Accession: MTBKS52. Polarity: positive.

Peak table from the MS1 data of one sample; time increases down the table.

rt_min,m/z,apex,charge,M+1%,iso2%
7.22,149.951,8.1e0,-,-,-
7.22,100.021,6.1e0,-,-,-
7.23,182.967,1.1e1,-,-,-
7.24,112.019,3.3e1,-,-,-
7.24,156.961,7.0e0,-,-,-
7.25,111.987,2.3e1,-,-,-
7.26,112.516,7.1e0,-,-,-
7.26,127.976,5.1e0,-,-,-
7.26,110.515,3.0e0,-,-,-
7.27,158.006,1.7e1,-,-,-
7.27,115.966,1.5e1,-,-,-
7.28,145.927,1.9e1,-,-,-
7.28,139.991,9.1e0,-,-,-
7.28,176.973,6.1e0,-,-,-
7.30,143.962,2.1e1,-,-,-
7.30,171.994,1.8e1,-,-,-
7.30,124.958,5.1e0,-,-,-
7.31,111.519,9.4e0,-,-,-
7.31,112.522,5.1e0,-,-,-
7.32,241.898,1.9e1,-,-,-
7.32,113.014,6.1e0,-,-,-
7.32,131.965,5.1e0,-,-,-
7.33,153.991,5.1e0,-,-,-
7.34,145.936,1.2e1,-,-,-
7.34,236.942,1.2e1,-,-,-
7.34,130.003,9.0e0,-,-,-
7.35,154.993,1.4e1,-,-,-
7.35,156.969,1.0e1,-,-,-
7.35,113.018,9.1e0,-,-,-
7.37,100.509,1.8e1,-,-,-
7.37,139.992,1.2e1,-,-,-
7.37,117.934,1.1e1,-,-,-
7.37,101.070,3.0e0,-,-,-
7.37,159.970,1.5e1,-,-,-
7.37,114.066,3.0e0,-,-,-
7.38,117.965,1.0e1,-,-,-
7.39,111.985,2.4e1,-,-,-
7.39,127.037,3.0e0,-,-,-
7.41,111.516,8.1e0,-,-,-
7.42,184.983,1.5e1,-,-,-
